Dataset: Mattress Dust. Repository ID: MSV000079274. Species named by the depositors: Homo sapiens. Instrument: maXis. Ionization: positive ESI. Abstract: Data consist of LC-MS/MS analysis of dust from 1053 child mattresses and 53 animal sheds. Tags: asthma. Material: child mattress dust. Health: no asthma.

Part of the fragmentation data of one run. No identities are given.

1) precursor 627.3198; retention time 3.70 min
mz  Relative intensity
569.313  121
570.315  43
627.320  999

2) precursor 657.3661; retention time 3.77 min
mz  Relative intensity
657.366  999

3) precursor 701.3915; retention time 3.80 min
mz  Relative intensity
701.392  999

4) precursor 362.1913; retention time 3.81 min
mz  Relative intensity
337.670  276
359.683  276
360.189  253
362.191  999

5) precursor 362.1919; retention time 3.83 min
mz  Relative intensity
359.681  383
362.192  999

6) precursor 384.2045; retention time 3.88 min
mz  Relative intensity
133.090  103
381.694  77
384.204  999

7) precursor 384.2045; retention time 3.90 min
mz  Relative intensity
177.113  67
381.697  88
382.194  79
384.203  999

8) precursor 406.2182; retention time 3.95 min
mz  Relative intensity
133.085  73
144.075  33
403.710  56
406.219  999

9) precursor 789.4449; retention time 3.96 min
mz  Relative intensity
177.114  23
789.447  999

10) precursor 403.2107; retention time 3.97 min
mz  Relative intensity
133.086  291
144.077  282
177.113  99
189.042  113
205.092  123
221.137  141
233.071  244
240.112  262
262.128  106
277.099  128
321.122  111
365.154  105
381.195  248
381.703  116
403.210  999

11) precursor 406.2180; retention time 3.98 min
mz  Relative intensity
405.246  999
406.217  685

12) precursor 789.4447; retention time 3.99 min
mz  Relative intensity
789.443  999

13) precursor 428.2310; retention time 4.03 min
mz  Relative intensity
111.043  49
133.086  51
144.078  56
177.110  27
425.725  47
426.225  42
428.232  999

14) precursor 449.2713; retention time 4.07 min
mz  Relative intensity
177.109  49
447.248  36
449.271  999

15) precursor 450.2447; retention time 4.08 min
mz  Relative intensity
133.087  24
144.077  31
177.112  40
189.046  23
233.068  38
447.237  87
447.738  104
450.245  999

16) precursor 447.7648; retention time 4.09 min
mz  Relative intensity
133.086  999
144.078  224
177.114  779
221.139  321
277.098  291
435.187  220

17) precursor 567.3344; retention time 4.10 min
mz  Relative intensity
565.313  39
567.337  999

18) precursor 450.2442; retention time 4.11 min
mz  Relative intensity
144.081  83
447.235  51
447.738  51
450.245  999

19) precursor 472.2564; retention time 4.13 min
mz  Relative intensity
133.084  63
144.075  91
166.091  38
177.110  60
469.255  60
469.750  37
472.256  999

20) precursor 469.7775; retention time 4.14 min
mz  Relative intensity
133.086  999
144.079  567
166.090  328
177.113  499
188.103  196
196.086  259
240.111  192
251.080  189
284.138  201
331.175  187

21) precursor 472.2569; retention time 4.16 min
mz  Relative intensity
133.087  51
177.113  31
469.248  79
469.753  77
470.250  46
472.256  999

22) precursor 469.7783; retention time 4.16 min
mz  Relative intensity
133.086  999
144.075  609
166.088  432
177.112  766
240.123  440
251.080  424

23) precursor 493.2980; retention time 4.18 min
mz  Relative intensity
166.092  39
177.111  62
491.276  134
491.761  35
493.298  999

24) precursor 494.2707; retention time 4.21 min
mz  Relative intensity
133.085  45
144.076  27
166.094  31
177.113  35
233.070  21
491.259  55
491.762  54
492.263  49
494.270  999

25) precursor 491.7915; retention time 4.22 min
mz  Relative intensity
133.086  898
134.093  524
144.079  752
166.094  463
177.113  999
221.142  486
469.249  575

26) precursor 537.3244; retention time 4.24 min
mz  Relative intensity
535.315  48
537.323  999

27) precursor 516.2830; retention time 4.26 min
mz  Relative intensity
144.076  29
177.114  19
513.276  26
513.778  34
516.281  999

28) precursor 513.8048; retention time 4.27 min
mz  Relative intensity
133.086  999
144.078  809
166.089  374
177.113  884
221.141  335

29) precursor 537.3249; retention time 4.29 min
mz  Relative intensity
133.086  91
144.077  85
166.090  59
177.115  57
221.135  84
535.290  110
535.791  115
537.322  999

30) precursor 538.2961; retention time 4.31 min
mz  Relative intensity
133.085  54
144.076  65
177.111  51
221.133  27
535.285  36
535.784  40
536.294  29
538.296  999

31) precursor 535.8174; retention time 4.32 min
mz  Relative intensity
133.085  999
144.076  878
166.090  385
177.114  429

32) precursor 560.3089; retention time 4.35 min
mz  Relative intensity
133.086  45
134.088  19
144.075  42
177.114  33
188.103  36
557.300  22
557.801  44
558.298  25
560.308  999

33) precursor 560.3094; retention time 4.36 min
mz  Relative intensity
133.087  62
144.078  44
166.091  41
177.112  57
557.801  53
558.300  34
560.310  999

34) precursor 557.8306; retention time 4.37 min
mz  Relative intensity
133.086  999
144.079  976
155.103  480
177.112  480

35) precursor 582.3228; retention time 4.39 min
mz  Relative intensity
133.087  67
144.078  96
166.091  39
177.115  43
221.136  25
579.316  32
579.813  22
580.323  21
582.322  999

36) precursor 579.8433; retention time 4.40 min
mz  Relative intensity
133.086  999
144.079  746
166.090  537
177.113  566
188.101  234

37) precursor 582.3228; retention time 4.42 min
mz  Relative intensity
133.087  66
144.076  81
177.111  89
582.323  999

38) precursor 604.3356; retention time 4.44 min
mz  Relative intensity
133.086  80
144.076  69
166.090  75
177.112  52
601.821  39
604.333  999

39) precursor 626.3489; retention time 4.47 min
mz  Relative intensity
133.084  49
144.077  45
177.116  53
221.135  32
623.339  35
626.349  999

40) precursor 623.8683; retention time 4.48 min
mz  Relative intensity
133.085  653
144.075  496
166.091  363
177.111  301
188.103  272
210.113  186
221.143  180
265.158  183
540.000  266
622.028  999

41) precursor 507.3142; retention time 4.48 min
mz  Relative intensity
505.299  157
507.313  999

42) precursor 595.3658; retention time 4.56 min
mz  Relative intensity
593.312  137
595.365  999

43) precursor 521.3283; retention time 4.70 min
mz  Relative intensity
131.059  53
133.088  120
144.078  96
177.112  57
188.101  57
521.328  999

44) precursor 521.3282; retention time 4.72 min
mz  Relative intensity
133.088  138
144.076  82
166.093  52
177.113  55
521.328  999

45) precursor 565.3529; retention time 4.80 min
mz  Relative intensity
144.079  53
166.091  52
177.113  73
188.103  48
563.297  141
565.354  999

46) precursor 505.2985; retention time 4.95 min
mz  Relative intensity
166.089  54
177.113  73
505.297  999

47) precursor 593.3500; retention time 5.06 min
mz  Relative intensity
591.336  49
593.351  999

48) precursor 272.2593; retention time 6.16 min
mz  Relative intensity
104.071  148
272.259  999

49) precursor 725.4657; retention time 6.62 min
mz  Relative intensity
437.193  325
438.196  87
439.199  14
725.465  999

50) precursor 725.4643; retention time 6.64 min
mz  Relative intensity
437.193  832
438.196  206
439.197  58
725.465  999

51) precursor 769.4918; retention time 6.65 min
mz  Relative intensity
769.382  15
769.490  999
